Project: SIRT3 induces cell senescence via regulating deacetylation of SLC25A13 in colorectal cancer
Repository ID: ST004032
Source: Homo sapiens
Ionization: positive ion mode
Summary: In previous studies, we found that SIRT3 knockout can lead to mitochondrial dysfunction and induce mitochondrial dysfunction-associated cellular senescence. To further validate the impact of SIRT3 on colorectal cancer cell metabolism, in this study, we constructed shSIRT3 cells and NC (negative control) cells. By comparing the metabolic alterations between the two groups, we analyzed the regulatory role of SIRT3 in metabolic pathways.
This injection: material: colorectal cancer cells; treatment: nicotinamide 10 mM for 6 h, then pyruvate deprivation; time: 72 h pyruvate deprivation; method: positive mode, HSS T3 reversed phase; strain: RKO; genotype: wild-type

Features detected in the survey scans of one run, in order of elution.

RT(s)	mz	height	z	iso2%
141	202.070	3.9e5	-	-
141	131.016	3.5e5	-	-
141	245.112	3.1e5	-	-
142	454.083	1.2e6	1	-
142	286.138	3.4e5	-	-
142	227.065	3.0e5	-	-
143	250.127	2.9e6	1	-
143	138.054	1.1e6	-	-
143	242.641	7.7e5	2	-
143	85.011	6.9e5	-	-
143	526.951	5.0e5	-	-
143	484.274	4.3e5	-	-
143	102.037	3.1e5	-	-
143	103.039	3.2e6	-	-
143	267.057	3.1e6	1	-
143	280.137	4.9e5	-	-
143	229.973	3.7e5	-	-
143	186.112	3.4e5	-	-
144	81.070	5.1e6	-	-
144	224.127	3.8e6	1	-
144	259.091	3.0e6	1	-
144	428.034	2.4e6	1	-
144	209.055	2.1e6	-	-
144	206.101	2.1e6	-	-
144	155.044	1.2e6	-	-
144	440.131	1.0e6	-	-
144	232.117	9.9e5	-	-
144	140.070	7.1e5	-	-
144	179.044	6.6e5	-	-
144	246.976	5.1e5	-	-
144	127.075	4.9e5	-	-
144	343.992	4.5e5	-	-
144	274.971	3.5e5	-	-
144	338.063	3.2e5	-	-
144	169.085	3.1e5	-	-
144	131.046	3.0e5	-	-
145	318.997	7.0e5	-	-
145	203.138	3.7e5	-	-
146	168.065	4.4e6	1	-
146	615.150	5.9e5	-	-
146	274.091	4.3e5	-	-
146	153.090	3.5e5	-	-
146	103.050	3.2e5	-	-
147	139.050	1.0e6	-	-
147	251.068	1.0e6	-	-
147	176.091	8.4e5	-	-
147	115.964	3.5e5	-	-
147	352.053	3.0e5	-	-
148	148.060	2.9e6	-	-
148	490.043	3.1e5	-	-
149	98.984	4.3e6	-	-
149	110.060	2.0e6	-	-
149	155.106	4.5e5	-	-
149	81.045	3.3e5	-	-
150	136.061	3.4e6	-	-
150	308.104	1.9e6	-	-
150	346.045	7.1e5	-	-
150	146.052	6.8e5	-	-
150	172.096	5.9e5	-	-
150	109.065	3.7e5	-	-
151	361.181	1.8e6	1	-
151	291.063	8.4e5	-	-
151	142.031	6.2e5	-	-
151	290.079	6.0e5	-	-
151	245.058	5.8e5	-	-
151	243.133	5.2e5	-	-
151	282.099	3.1e5	-	-
151	179.048	3.0e6	-	-
151	233.058	2.4e6	-	-
151	76.022	1.9e6	-	-
151	162.021	1.0e6	-	-
151	76.021	7.6e5	-	-
151	77.022	7.1e5	-	-
151	637.153	6.0e5	-	-
151	361.000	5.8e5	1	-
151	915.167	5.1e5	-	-
151	396.977	4.5e5	-	-
151	116.016	3.0e5	-	-
151	668.082	3.0e5	-	-
152	123.061	1.4e6	-	-
152	655.150	1.0e6	1	-
152	128.107	8.3e5	-	-
152	131.033	8.1e5	-	-
152	122.060	8.0e5	-	-
152	143.070	4.7e5	-	-
152	174.112	4.3e5	-	-
153	96.044	2.0e6	-	-
153	113.023	9.1e5	-	-
153	178.085	6.5e5	-	-
153	123.116	3.9e5	-	-
154	118.086	4.8e6	-	-
154	233.076	5.3e5	-	-
155	146.961	8.2e5	-	-
155	441.109	5.0e5	-	-
155	362.084	4.2e5	-	-
155	223.987	3.6e5	-	-
155	286.095	3.6e5	-	-
156	96.044	3.1e6	1	-
156	85.029	2.8e6	-	-
156	221.058	1.1e6	-	-
156	105.045	3.4e5	-	-
157	96.841	4.9e5	-	-
157	78.034	4.6e5	-	-
157	373.102	4.0e5	-	-
158	80.050	4.6e6	-	-
158	116.071	4.2e6	-	-
158	123.050	3.8e6	-	-
158	123.060	3.5e6	-	-
158	123.059	2.7e6	-	-
158	123.049	1.5e6	-	-
158	123.099	1.1e6	-	-
158	123.062	1.0e6	-	-
158	79.042	9.4e5	-	-
158	142.086	5.7e5	-	-
158	194.080	3.3e5	-	-
159	118.086	4.7e6	-	-
159	125.059	1.5e6	-	-
159	123.010	1.3e6	-	-
159	406.143	1.0e6	-	-
159	247.128	3.3e5	-	-
159	173.080	3.1e5	-	-
159	288.094	3.1e5	-	-
159	125.961	1.6e6	-	-
159	113.023	1.0e6	-	-
159	461.079	6.9e5	-	-
159	140.070	6.2e5	-	-
159	151.096	4.2e5	-	-
159	157.122	3.7e5	-	-
160	118.967	4.9e5	-	-
160	254.588	3.9e5	-	-
161	85.084	2.1e6	-	-
161	90.526	3.6e5	-	-
161	165.090	3.4e5	-	-
162	103.039	3.0e6	-	-
162	99.044	2.6e6	-	-
162	110.035	1.0e6	-	-
162	125.023	6.7e5	-	-
162	484.106	5.9e5	-	-
162	142.049	5.4e5	-	-
162	244.128	5.0e5	-	-
162	506.088	4.7e5	-	-
162	256.262	4.2e5	-	-
162	284.097	3.3e5	-	-
162	331.282	3.1e5	-	-
162	177.064	3.0e5	-	-
163	121.064	1.3e6	-	-
163	446.985	6.1e5	-	-
163	374.524	4.7e5	-	-
163	445.117	4.7e5	-	-
164	102.091	4.0e6	-	-
164	137.040	3.4e6	-	-
164	695.129	1.9e6	1	-
164	370.050	1.5e6	-	-
164	252.108	4.1e5	-	-
164	711.123	3.7e5	-	-
164	175.107	3.5e5	-	-
165	955.146	7.2e5	1	-
165	141.090	4.3e5	-	-
165	302.090	4.3e5	-	-
165	396.105	3.3e5	-	-
166	219.018	3.4e5	-	-
167	219.096	1.3e6	-	-
167	241.078	6.3e5	-	-
167	247.139	6.2e5	-	-
167	213.122	4.2e5	-	-
167	187.107	3.9e5	-	-
167	113.071	3.0e5	-	-
167	243.096	9.0e5	-	-
167	277.102	3.6e5	-	-
167	156.965	3.3e5	-	-
168	197.091	5.1e5	-	-
168	196.002	4.3e5	-	-
168	166.086	4.0e5	-	-
168	320.144	3.2e5	-	-
169	102.055	3.9e6	1	-
169	143.033	3.2e6	-	-
169	124.039	1.8e6	-	-
169	424.100	1.0e6	-	-
169	84.056	3.0e5	-	-
170	85.029	3.0e6	-	-
170	125.961	1.6e6	-	-
170	85.065	1.5e6	-	-
170	140.070	6.5e5	-	-
170	210.060	4.7e5	-	-
171	194.117	8.0e5	-	-
171	215.015	4.4e5	-	-
171	99.531	3.9e5	-	-
171	151.075	3.5e5	-	-
171	173.116	3.3e5	-	-
172	108.044	1.3e6	-	-
172	224.077	3.9e5	-	-
172	151.111	3.4e5	-	-
173	103.039	2.9e6	1	-
173	110.060	2.2e6	-	-
173	98.096	1.1e6	-	-
173	127.075	4.9e5	-	-
173	195.122	4.9e5	-	-
173	148.096	3.6e5	-	-
173	129.018	3.3e5	-	-
174	81.070	5.1e6	-	-
174	102.970	7.6e5	-	-
174	320.089	6.5e5	-	-
174	111.055	5.3e5	-	-
174	915.165	3.8e5	-	-
175	167.081	3.6e5	-	-
175	190.070	3.3e5	-	-
175	158.153	8.6e5	-	-
175	191.971	3.8e5	-	-
175	114.956	3.1e5	-	-
176	182.103	1.4e6	-	-
176	123.080	3.2e5	-	-
177	84.960	6.6e5	-	-
178	102.055	3.5e6	-	-
178	112.039	9.3e5	-	-
178	162.058	8.9e5	-	-
178	108.044	8.7e5	-	-
178	143.958	4.8e5	-	-
178	147.064	3.6e5	-	-
178	143.081	3.4e5	-	-
178	180.101	3.3e5	-	-
178	215.163	3.2e5	-	-
179	96.841	5.1e5	-	-
179	90.526	5.0e5	-	-
179	141.054	4.2e5	-	-
179	183.101	3.7e5	-	-
180	175.001	2.0e6	-	-
180	233.112	1.5e6	-	-
180	269.159	4.7e5	-	-
180	111.080	4.3e5	-	-
180	136.838	4.3e5	-	-
181	137.058	7.4e5	-	-
181	281.967	6.0e5	-	-
181	231.974	3.1e5	-	-
182	541.045	6.9e5	-	-
182	311.038	5.6e5	-	-
182	145.122	4.6e5	-	-
182	371.999	4.2e5	-	-
182	955.145	3.1e5	-	-
182	110.035	2.8e6	-	-
182	136.037	7.0e5	-	-
182	119.085	6.9e5	-	-
182	390.009	4.9e5	-	-
182	359.999	3.9e5	-	-
182	296.019	3.8e5	-	-
182	798.039	3.7e5	-	-
182	289.023	3.3e5	-	-
183	229.974	1.0e6	-	-
183	160.030	8.9e5	-	-
183	246.976	8.2e5	-	-
183	155.056	3.5e5	-	-
184	119.035	4.3e6	-	-
184	744.123	3.8e6	1	8
184	137.098	2.7e6	-	-
184	129.054	1.3e6	-	-
184	253.972	1.2e6	-	-
184	94.040	9.2e5	-	-
184	236.969	7.7e5	-	-
184	139.075	5.6e5	-	-
184	274.971	5.6e5	-	-
184	89.940	5.3e5	-	-
185	137.054	1.9e6	-	-
185	274.080	1.5e6	-	-
185	500.101	7.1e5	-	-
186	208.063	8.7e5	-	-
186	797.033	4.8e5	-	-
186	237.220	4.0e5	-	-
186	151.111	3.8e5	-	-
187	87.044	2.1e6	-	-
187	85.065	1.6e6	-	-
187	162.075	1.5e6	-	-
187	172.060	1.4e6	-	-
187	258.108	5.8e5	-	-
188	87.081	2.7e6	-	-
188	206.065	9.6e5	-	-
188	137.070	5.5e5	-	-
188	215.138	5.0e5	-	-
188	123.080	4.3e5	-	-
188	280.866	3.3e5	-	-
188	248.031	3.0e5	-	-
189	139.038	7.7e5	-	-
189	126.066	4.2e5	-	-
189	138.054	2.2e6	-	-
189	140.070	7.6e5	-	-
189	177.991	6.0e5	-	-
190	90.948	4.2e6	-	-
190	136.953	1.9e6	-	-
190	125.961	1.7e6	-	-
190	182.984	1.7e6	-	-
190	118.942	1.7e6	-	-
190	76.040	1.1e6	-	-
190	131.974	7.4e5	-	-
190	192.979	3.6e5	-	-
190	147.065	3.1e5	-	-
191	99.044	2.3e6	1	-
191	102.099	4.1e5	-	-
192	98.984	2.6e6	-	-
192	248.148	7.9e5	-	-
192	462.980	3.6e5	-	-
193	152.070	2.7e6	1	-
193	96.841	5.2e5	-	-
194	116.070	4.0e6	-	-
194	102.055	3.9e6	1	-
194	156.076	3.8e6	-	-
194	85.029	3.1e6	-	-
194	134.059	6.7e5	-	-
194	124.075	4.5e5	-	-
194	271.225	4.0e5	-	-
194	191.971	3.7e5	-	-
194	103.050	3.0e5	-	-
195	126.055	2.5e6	-	-
195	171.148	1.7e6	-	-
195	132.093	4.2e5	-	-
195	211.205	3.4e5	-	-
195	151.075	3.4e5	-	-
195	88.076	2.1e6	-	-
195	280.083	6.8e5	-	-
195	138.066	5.5e5	-	-
195	302.133	3.6e5	-	-
195	171.101	3.6e5	-	-
196	101.096	4.5e6	-	-
196	97.028	1.6e6	-	-
196	308.080	6.4e5	-	-
196	227.101	5.4e5	-	-
196	157.079	3.3e5	-	-
197	103.039	3.1e6	-	-
197	298.094	1.7e6	1	-
197	386.045	7.4e5	-	-
197	727.119	6.6e5	1	-
198	304.112	4.9e5	-	-
198	121.039	4.3e5	-	-
199	971.142	1.5e6	1	14
199	322.075	6.7e5	-	-
199	101.035	4.1e5	-	-
199	138.135	3.6e5	-	-
200	102.091	3.5e6	-	-
200	405.007	1.6e6	-	-
200	503.924	6.5e5	-	-
200	171.076	3.1e5	-	-
201	136.075	3.1e6	-	-
202	255.231	1.1e6	-	-
202	86.094	4.1e5	-	-
203	239.148	4.2e5	-	-
203	660.997	2.7e6	1	-
203	349.053	1.4e6	1	-
203	366.095	7.4e5	-	-
203	154.086	4.1e5	-	-
203	664.005	3.9e5	-	-
203	269.136	3.1e5	-	-
204	96.044	1.6e6	-	-
204	132.094	7.3e5	-	-
204	262.127	4.3e5	-	-
204	105.033	3.3e5	-	-
204	95.060	3.3e5	-	-
205	123.044	3.8e6	-	-
205	102.055	3.4e6	1	-
205	269.142	2.0e6	1	-
205	625.112	7.1e5	-	-
205	118.050	6.6e5	-	-
205	261.143	3.5e5	-	-
205	187.096	3.2e5	-	-
205	611.093	3.1e5	-	-
206	144.065	3.2e6	-	-
206	147.065	3.5e5	-	-
207	138.054	4.6e6	-	-
208	123.044	5.1e6	-	-
208	202.179	2.8e6	1	-
208	115.075	8.0e5	-	-
208	81.034	7.4e5	-	-
208	187.079	5.3e5	-	-
208	157.085	3.6e5	-	-
209	138.049	4.0e6	-	-
209	95.049	2.0e6	-	-
209	87.094	5.3e5	-	-
209	141.015	5.2e5	-	-
209	217.950	3.9e5	-	-
209	219.133	3.5e5	-	-
209	606.081	3.3e5	-	-
210	630.067	3.3e6	1	-
210	207.965	5.2e5	-	-
210	218.958	4.5e5	-	-
211	102.055	3.3e6	-	-
211	103.039	2.9e6	-	-
211	610.091	1.5e6	-	-
211	132.106	1.4e6	-	-
211	235.960	9.7e5	-	-
211	83.049	7.5e5	-	-
211	186.075	4.5e6	-	-
211	144.065	3.1e6	-	-
211	87.081	2.3e6	-	-
211	119.033	5.9e5	-	-
211	307.981	5.7e5	-	-
211	572.065	4.1e5	-	-
211	706.062	3.1e5	-	-
211	779.022	3.1e5	-	-
211	372.099	3.0e5	-	-
213	131.070	3.2e5	-	-
215	132.096	3.2e6	-	-
215	190.070	1.1e6	-	-
215	182.072	4.1e5	-	-
215	219.018	3.1e5	-	-
